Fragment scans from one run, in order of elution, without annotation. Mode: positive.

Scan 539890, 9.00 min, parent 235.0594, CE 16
peak_mz	norm. int.
110.0825	7
116.9992	3
136.9273	3
144.0659	3
152.1150	6
160.9841	3
174.0567	3
188.0646	2
192.0641	4
199.0231	1
235.0585	100

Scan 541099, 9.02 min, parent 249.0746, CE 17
peak_mz	norm. int.
103.0195	4
122.9537	6
135.0096	6
147.0434	8
149.0222	8
153.1345	6
159.0538	8
171.0409	12
172.0350	5
177.0640	9
196.9651	43
221.1764	4
223.9752	100
231.0626	23
232.0733	7
232.0914	5
233.0938	18
249.0738	64

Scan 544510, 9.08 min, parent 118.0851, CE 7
peak_mz	norm. int.
104.0609	2
118.0844	100

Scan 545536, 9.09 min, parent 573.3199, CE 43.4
peak_mz	norm. int.
133.0782	26
135.0057	22
139.0840	27
149.0932	16
157.0945	16
164.9296	26
169.0477	22
202.1057	18
226.1875	17
265.2213	17
266.1011	16
274.0906	22
280.1617	17
281.1472	24
366.0334	16
481.1452	21
510.2951	21
573.3146	100

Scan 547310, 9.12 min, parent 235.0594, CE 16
peak_mz	norm. int.
116.0748	3
138.9494	3
140.1158	7
160.0388	4
165.1172	3
174.0738	2
194.9757	3
216.0478	2
217.0475	1
217.1190	2
235.0580	100

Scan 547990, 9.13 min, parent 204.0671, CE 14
peak_mz	norm. int.
103.0202	29
104.0224	5
104.9983	6
105.9927	4
129.0357	8
130.0280	4
131.0145	43
132.0157	4
133.0299	4
141.0349	13
147.0452	7
148.0404	4
159.0448	100
160.0459	13
173.0604	4
176.0697	12
186.0579	6
204.0675	35

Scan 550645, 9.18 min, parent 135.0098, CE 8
peak_mz	norm. int.
104.9970	5
106.0285	5
116.1041	4
117.0366	4
119.0342	13
119.9863	2
135.0097	100

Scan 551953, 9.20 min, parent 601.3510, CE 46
peak_mz	norm. int.
100.0751	44
101.0584	25
107.0827	24
113.0437	26
113.0583	25
135.0905	33
143.0793	26
154.0455	29
158.9552	31
184.0741	30
206.9919	27
220.1074	31
268.9379	34
307.1663	28
319.1154	28
410.8649	25
439.3730	26
601.3504	100

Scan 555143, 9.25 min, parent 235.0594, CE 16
peak_mz	norm. int.
126.1013	11
134.1183	5
144.0466	6
157.1029	7
159.0437	10
190.0427	5
190.0951	2
193.0721	3
201.0701	3
217.0446	5
217.0728	6
235.0592	100

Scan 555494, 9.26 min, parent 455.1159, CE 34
peak_mz	norm. int.
108.0878	26
126.0742	52
127.0846	48
130.1336	33
155.1185	43
158.9202	44
199.1538	30
202.0517	25
202.0859	41
217.0473	30
220.0959	44
235.0582	100
238.1092	72
244.0474	36
266.1016	34
280.1217	34
355.0038	27
455.1145	32

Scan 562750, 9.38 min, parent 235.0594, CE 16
peak_mz	norm. int.
114.0982	11
118.9205	2
146.0765	1
152.0196	2
152.0665	2
153.1108	2
174.0593	1
181.1190	9
216.0680	7
217.0470	16
235.0583	100

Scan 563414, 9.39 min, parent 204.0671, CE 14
peak_mz	norm. int.
101.0040	6
101.0168	10
103.0195	69
117.0366	6
130.0306	10
131.0143	76
131.0526	8
132.0162	6
133.0300	10
135.0096	7
144.0633	10
147.0451	20
159.0458	100
160.0486	16
185.1346	7
186.0520	12
187.0508	9
204.0671	93

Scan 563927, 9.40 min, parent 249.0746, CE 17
peak_mz	norm. int.
104.1040	4
106.0819	5
111.0531	12
125.0670	3
134.0336	5
145.0471	6
146.0844	4
153.0878	12
156.0835	5
174.0746	7
179.1394	10
182.9556	4
190.9544	5
196.9641	31
223.9745	100
230.1377	4
231.0638	7
249.0762	39

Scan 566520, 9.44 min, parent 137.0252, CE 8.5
peak_mz	norm. int.
109.0509	5
119.0152	16
119.0364	3
120.0168	7
120.0367	4
121.0379	13
137.0250	100

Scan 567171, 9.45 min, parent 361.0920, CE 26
peak_mz	norm. int.
109.0984	25
127.0848	22
157.0938	21
166.9630	36
182.9563	63
183.9557	24
192.9770	38
204.9782	21
206.9935	51
219.9732	43
220.9710	100
246.9896	38
262.0222	21
263.0202	23
276.0035	47
276.9978	69
289.0358	31
344.1634	24

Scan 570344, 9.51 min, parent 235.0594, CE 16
peak_mz	norm. int.
114.0884	1
115.0194	14
117.0033	3
119.0116	5
136.9292	4
190.0422	6
216.1199	13
227.0882	3
235.0586	100

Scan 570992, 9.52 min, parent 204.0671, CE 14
peak_mz	norm. int.
103.0200	78
116.9999	7
119.0147	5
130.0332	9
131.0136	32
131.0516	4
131.0827	4
132.0161	9
133.0303	8
141.0356	13
142.0386	5
147.0459	10
148.0397	6
158.0609	7
159.0460	100
160.0451	5
162.0214	5
204.0665	37

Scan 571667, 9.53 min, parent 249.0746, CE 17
peak_mz	norm. int.
101.1068	5
104.0898	5
128.0681	4
132.8854	5
132.9723	5
147.0418	6
159.0463	4
160.0514	5
163.0810	11
164.0441	5
185.1392	6
188.0359	4
196.9651	19
204.0824	4
223.9750	100
230.1004	5
231.0614	5
249.0744	58

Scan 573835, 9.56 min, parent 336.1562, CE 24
peak_mz	norm. int.
100.0725	7
100.0925	5
121.0307	6
135.0106	6
141.1011	6
159.0455	4
164.9650	4
200.9982	4
202.0888	11
219.0125	11
229.0985	11
238.1071	5
247.1080	7
261.0626	4
265.1194	76
266.1187	4
321.1449	6
336.1552	100

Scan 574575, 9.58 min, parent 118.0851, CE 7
peak_mz	norm. int.
103.0513	3
118.0850	100

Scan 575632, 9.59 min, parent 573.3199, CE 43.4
peak_mz	norm. int.
105.0656	36
143.0788	99
153.0656	31
157.0966	64
159.0438	43
159.0647	34
169.0961	70
174.1569	37
178.0666	70
178.0952	47
198.1242	67
210.1649	36
227.1988	31
282.8380	61
301.9869	32
331.1276	44
517.2138	44
573.3152	100

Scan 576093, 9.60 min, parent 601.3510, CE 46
peak_mz	norm. int.
102.0918	18
127.0849	23
128.1075	25
143.0784	41
155.0776	24
164.9291	22
169.1125	27
175.1140	31
198.0765	29
233.1325	20
294.9002	32
295.1887	23
300.1321	25
314.9756	20
316.0866	19
371.0813	21
448.1438	21
601.3508	100

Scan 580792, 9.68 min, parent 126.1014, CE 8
peak_mz	norm. int.
108.0144	3
109.0403	5
126.1017	100

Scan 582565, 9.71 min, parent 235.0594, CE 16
peak_mz	norm. int.
103.0195	5
110.0935	4
121.0300	3
123.0647	6
146.0597	4
147.0815	2
160.0416	5
194.9759	5
216.0631	7
217.0471	7
235.0599	100

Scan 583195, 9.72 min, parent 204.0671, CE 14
peak_mz	norm. int.
102.0886	6
103.0202	63
104.0199	7
104.9980	6
115.0194	6
115.0860	6
116.9990	5
129.0355	6
131.0138	39
133.0313	4
141.0333	21
147.0467	5
158.0611	8
159.0447	100
161.0476	4
176.0691	6
177.0733	6
204.0672	29

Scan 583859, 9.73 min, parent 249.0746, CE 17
peak_mz	norm. int.
103.0159	6
115.0492	12
119.0458	6
130.0288	7
136.0028	7
136.0825	6
154.0968	7
158.9795	12
159.0474	8
166.1300	6
191.0210	7
191.0325	9
196.9652	20
206.1511	8
206.9966	8
209.1723	8
223.9733	100
249.0736	67

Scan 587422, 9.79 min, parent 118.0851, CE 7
peak_mz	norm. int.
100.0743	2
102.0431	2
104.0610	1
118.0846	100

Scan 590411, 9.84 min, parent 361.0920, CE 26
peak_mz	norm. int.
118.0832	21
157.0944	21
159.0459	20
166.9618	52
181.9632	24
182.9563	63
188.9981	25
190.9609	20
192.9775	28
205.9961	33
206.9914	52
219.9767	36
220.9711	100
246.9880	25
263.0198	41
276.0022	35
276.9961	64
289.0355	24

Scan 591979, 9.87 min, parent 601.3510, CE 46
peak_mz	norm. int.
100.0751	22
113.1066	20
127.0847	31
130.1314	27
147.0897	22
160.0415	40
164.9276	24
197.1214	22
205.0370	20
237.9864	22
312.0127	28
312.1419	21
316.0676	28
334.2552	21
350.9220	36
375.1985	20
599.2693	21
601.3508	100

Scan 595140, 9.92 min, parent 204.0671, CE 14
peak_mz	norm. int.
101.0006	4
103.0201	76
124.1068	4
129.0356	5
130.0373	5
131.0143	44
133.0302	9
135.0071	5
141.0343	15
142.0358	4
147.0436	6
148.0390	9
158.0598	14
159.0455	100
160.0476	6
175.1091	5
176.0699	5
204.0664	25

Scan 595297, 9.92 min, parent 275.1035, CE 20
peak_mz	norm. int.
101.0708	37
102.0887	12
103.0196	17
131.0134	34
144.0088	11
147.0454	20
159.0453	100
176.0715	9
186.0554	15
188.9826	13
199.0246	11
204.0665	59
217.9254	10
229.0992	35
256.2603	14
257.0924	46
257.2622	20
275.1031	60

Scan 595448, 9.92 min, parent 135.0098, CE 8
peak_mz	norm. int.
104.9998	5
107.0130	4
111.0869	1
116.9962	1
119.0161	5
119.0316	3
135.0101	100

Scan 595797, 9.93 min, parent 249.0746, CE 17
peak_mz	norm. int.
105.0307	11
115.0491	5
119.0461	5
126.0207	10
126.0935	6
129.0316	5
148.1084	5
157.0916	8
176.0697	11
178.0943	11
179.9779	6
196.9356	6
196.9646	21
223.9750	65
230.1748	9
231.0684	5
233.0901	9
249.0748	100

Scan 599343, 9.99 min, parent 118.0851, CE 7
peak_mz	norm. int.
102.0563	3
104.0578	2
118.0852	100

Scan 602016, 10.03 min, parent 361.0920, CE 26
peak_mz	norm. int.
148.0875	15
157.0989	15
166.9622	32
179.1023	16
182.9559	43
183.1129	15
190.9637	20
204.9774	22
206.9924	38
219.9760	34
220.9723	100
226.1558	15
246.9887	61
262.0225	16
263.0187	29
275.9991	23
276.9991	54
344.1611	20

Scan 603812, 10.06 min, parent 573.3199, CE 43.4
peak_mz	norm. int.
105.0691	39
114.0909	33
127.0843	49
130.1337	27
142.1015	37
169.0938	35
184.1451	28
194.1250	30
238.1092	37
241.1662	28
263.9526	37
281.1530	30
370.0090	30
382.1537	30
424.1790	33
439.0902	36
555.3057	37
573.3179	100

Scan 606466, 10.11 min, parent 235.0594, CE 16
peak_mz	norm. int.
121.0067	8
159.0430	5
161.0963	7
175.9824	7
188.1276	4
217.0508	6
235.0582	100

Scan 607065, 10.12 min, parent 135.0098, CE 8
peak_mz	norm. int.
104.9983	9
107.0140	3
117.0446	8
119.0154	3
119.0343	4
135.0094	100

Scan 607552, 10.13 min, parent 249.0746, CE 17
peak_mz	norm. int.
132.9697	10
136.0603	11
145.0974	13
151.0563	7
158.9778	7
161.1232	6
169.0968	9
175.0355	15
182.9566	6
190.0281	7
201.1267	7
221.1555	6
223.9744	100
225.1355	8
231.0598	11
232.0758	19
233.1112	6
249.0745	54

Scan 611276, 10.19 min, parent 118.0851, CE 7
peak_mz	norm. int.
101.0005	4
103.0513	5
115.0500	9
116.0557	5
118.0844	100

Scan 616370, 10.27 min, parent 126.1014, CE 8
peak_mz	norm. int.
102.0427	3
106.9836	1
107.0139	3
110.0350	1
110.0709	2
111.0420	1
124.0840	1
126.1016	100

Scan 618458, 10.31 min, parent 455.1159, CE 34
peak_mz	norm. int.
115.0857	29
118.0827	27
129.0993	71
141.1015	31
157.0946	35
183.1492	32
202.0859	34
217.0472	54
235.0570	100
244.0467	50
260.0606	24
262.0588	29
281.1471	26
294.6907	29
402.0004	26
436.1036	56
437.1025	37
455.1104	58

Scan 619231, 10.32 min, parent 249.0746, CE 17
peak_mz	norm. int.
102.9240	12
105.0228	5
107.0886	9
118.0826	7
119.0466	9
132.9698	18
136.0589	11
137.0095	15
141.0620	6
158.0258	16
159.0430	10
176.0734	9
196.1446	6
196.9653	16
204.0652	8
223.9747	93
231.0651	8
249.0741	100

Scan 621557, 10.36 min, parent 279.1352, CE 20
peak_mz	norm. int.
100.0749	5
114.1089	2
133.0993	2
135.0084	10
136.0127	2
136.0631	2
141.1022	3
142.1022	2
143.1144	3
147.0440	3
147.0885	2
149.0213	19
160.0385	2
182.9561	11
202.0900	7
234.9858	2
261.1223	5
279.1358	100

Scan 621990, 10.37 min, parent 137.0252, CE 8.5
peak_mz	norm. int.
105.9994	4
109.1018	3
119.0141	31
119.0361	2
120.0133	4
121.0376	12
137.0249	100

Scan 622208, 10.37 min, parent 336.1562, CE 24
peak_mz	norm. int.
100.0742	4
113.1053	9
115.0848	5
126.0780	5
127.0847	6
135.0112	9
159.0443	7
190.9802	7
202.0863	8
219.0130	6
229.0979	5
238.1067	8
247.1084	6
265.1202	100
266.1061	16
307.1655	5
318.1440	8
336.1568	98

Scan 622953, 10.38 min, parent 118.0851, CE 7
peak_mz	norm. int.
116.9989	12
117.0686	2
118.0025	2
118.0296	2
118.0846	100

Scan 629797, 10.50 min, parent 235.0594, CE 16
peak_mz	norm. int.
129.1028	2
141.1002	4
159.0430	2
160.1339	8
164.9636	5
177.0023	7
188.1315	3
199.0378	4
217.0523	9
218.1512	5
235.0589	100

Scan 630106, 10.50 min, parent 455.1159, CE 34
peak_mz	norm. int.
100.0759	12
128.0699	17
129.0988	11
135.0078	12
143.0783	10
147.1014	12
171.0965	17
235.0591	100
242.0541	11
243.0466	11
260.0582	23
278.0723	10
279.0628	12
407.2016	11
418.0911	15
438.0625	13
438.1134	12
455.1151	38

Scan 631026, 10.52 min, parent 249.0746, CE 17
peak_mz	norm. int.
111.0897	9
115.0857	6
118.0857	12
120.0397	6
132.9699	5
133.0310	10
134.8812	10
138.0984	5
142.0968	5
144.0591	4
161.0572	5
175.0724	6
177.0687	7
191.0710	7
196.9645	23
204.0760	8
223.9729	100
249.0755	83

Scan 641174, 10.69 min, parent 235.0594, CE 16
peak_mz	norm. int.
102.9442	2
104.1047	6
118.9188	4
120.9506	2
149.0208	4
186.1355	3
192.0996	3
199.0424	3
217.0476	8
218.0488	4
235.0587	100

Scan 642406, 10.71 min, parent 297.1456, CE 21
peak_mz	norm. int.
100.0740	20
101.0636	22
115.0854	80
121.0302	29
135.0058	31
158.0787	26
159.1102	36
176.0711	35
212.0938	98
213.0896	19
215.0006	30
238.1062	44
243.1122	38
254.1023	20
261.1225	74
279.1324	22
280.1170	100
297.1442	51

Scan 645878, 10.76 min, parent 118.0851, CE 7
peak_mz	norm. int.
116.9991	12
117.1084	2
118.0033	2
118.0296	2
118.0629	3
118.0848	100

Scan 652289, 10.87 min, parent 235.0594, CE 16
peak_mz	norm. int.
100.0759	9
119.0382	3
132.0637	4
178.0898	4
190.0574	3
199.0285	4
217.0478	11
218.0488	2
235.0599	100

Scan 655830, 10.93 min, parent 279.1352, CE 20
peak_mz	norm. int.
100.0742	4
121.0281	3
135.0096	9
141.0989	2
147.0421	3
149.0213	21
150.0263	4
159.0439	2
159.1441	3
181.0683	3
182.9568	8
200.9644	5
202.0874	18
238.1094	2
243.1161	4
261.1256	9
263.1385	3
279.1341	100

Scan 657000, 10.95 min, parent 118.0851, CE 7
peak_mz	norm. int.
100.1108	1
118.0845	100

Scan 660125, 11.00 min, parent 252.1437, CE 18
peak_mz	norm. int.
104.1052	100
105.1090	4
114.1252	9
116.0699	12
116.1046	5
132.0999	19
135.0077	3
159.0457	4
175.0355	4
196.9648	8
223.9749	29
233.0898	3
252.1436	31

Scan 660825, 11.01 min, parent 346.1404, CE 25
peak_mz	norm. int.
112.1170	5
123.0903	5
127.0859	6
138.0996	7
143.0796	100
151.1090	8
184.1403	4
192.1178	5
192.1365	4
194.9728	5
197.0887	5
198.1203	5
202.0858	7
230.0805	6
326.7014	4
328.1748	4
330.1455	7
346.1368	11

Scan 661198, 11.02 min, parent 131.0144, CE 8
peak_mz	norm. int.
113.0040	100
114.0071	20
114.0866	8
114.1014	4
131.0143	85

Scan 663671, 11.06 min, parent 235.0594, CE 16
peak_mz	norm. int.
103.0195	3
141.0360	2
177.1266	2
179.9118	3
189.1311	4
194.9759	5
217.0483	4
235.0588	100

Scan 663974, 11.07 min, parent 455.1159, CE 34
peak_mz	norm. int.
100.0739	21
113.1068	34
126.0777	17
129.1017	27
158.1256	19
172.1435	26
198.1215	25
235.0580	100
238.1062	32
242.0487	21
260.0565	30
281.1486	32
374.0121	18
418.0966	46
419.0891	17
437.1136	21
452.2065	17
455.1131	47

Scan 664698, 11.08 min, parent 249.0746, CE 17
peak_mz	norm. int.
105.0562	10
106.0857	16
109.0757	8
129.0355	7
131.0132	8
151.9072	5
152.0645	6
160.0471	6
176.0825	7
190.1575	4
196.9623	14
206.0860	4
215.0037	10
221.1039	4
223.9733	94
229.0979	5
232.0702	10
249.0753	100

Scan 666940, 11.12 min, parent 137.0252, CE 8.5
peak_mz	norm. int.
105.9958	4
108.0385	2
109.0727	6
110.0350	4
119.0170	3
119.0344	15
120.0129	8
120.0496	4
121.0386	24
137.0253	100

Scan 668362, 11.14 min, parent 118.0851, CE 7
peak_mz	norm. int.
101.0775	1
102.0356	1
118.0847	100

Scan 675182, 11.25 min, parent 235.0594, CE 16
peak_mz	norm. int.
118.0000	3
119.0463	11
138.9507	6
148.1082	7
159.0451	6
177.0687	2
178.9924	7
216.1348	4
217.0472	10
235.0588	100

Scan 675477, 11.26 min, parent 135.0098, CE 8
peak_mz	norm. int.
104.9972	11
106.0283	2
107.0181	4
108.0132	2
109.0509	4
117.0027	2
119.0337	9
135.0096	100

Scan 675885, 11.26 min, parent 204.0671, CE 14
peak_mz	norm. int.
103.0195	100
107.0140	8
114.0313	4
116.9993	7
117.0358	10
119.0117	4
131.0146	76
132.0156	9
133.0292	8
141.0369	18
147.0459	7
148.0404	6
158.0611	8
159.0470	93
176.0737	5
177.0745	6
186.0566	15
204.0665	46

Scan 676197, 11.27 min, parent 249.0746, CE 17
peak_mz	norm. int.
100.1099	8
105.0325	9
109.0181	5
114.1089	3
118.0828	10
119.0838	3
128.0523	11
129.0634	14
132.9718	14
141.0652	7
145.0639	7
158.9776	12
171.0363	18
177.0641	4
223.9743	74
232.0753	11
233.0740	4
249.0742	100

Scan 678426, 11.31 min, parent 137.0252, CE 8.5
peak_mz	norm. int.
104.9993	6
106.9947	7
110.0337	9
119.0140	13
119.0353	9
121.0389	4
123.0808	4
137.0244	100

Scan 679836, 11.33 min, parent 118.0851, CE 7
peak_mz	norm. int.
101.0068	2
118.0841	100

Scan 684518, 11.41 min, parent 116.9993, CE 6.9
peak_mz	norm. int.
101.0705	1
115.0535	3
116.9998	100

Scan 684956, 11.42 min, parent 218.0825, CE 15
peak_mz	norm. int.
101.0034	11
103.0204	14
112.0796	6
115.0185	9
116.9979	13
129.0345	7
131.0137	39
135.0098	8
141.0359	10
147.0468	7
158.0607	9
158.1133	6
159.0454	100
160.0488	14
162.0576	9
176.0713	10
200.0707	7
218.0816	31

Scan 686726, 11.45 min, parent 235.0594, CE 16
peak_mz	norm. int.
103.0371	4
110.0570	8
130.0344	2
160.0460	3
192.0737	4
202.0869	6
217.0509	2
235.0596	100

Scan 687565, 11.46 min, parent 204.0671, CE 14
peak_mz	norm. int.
101.0043	7
103.0198	69
104.9978	5
116.9992	11
117.0329	5
119.0118	8
121.0309	6
131.0142	45
133.0304	5
141.0357	16
144.0882	5
148.0381	9
149.0379	4
159.0453	100
160.0475	9
176.0721	7
186.0578	5
204.0646	26

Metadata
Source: Homo sapiens
MS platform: Agilent 6550 QTOF
Sample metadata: method: HILIC positive mode; clinical group: unexplained infertility; material: follicular fluid; sample source: Follicular fluid; fertility status: UI
Dataset: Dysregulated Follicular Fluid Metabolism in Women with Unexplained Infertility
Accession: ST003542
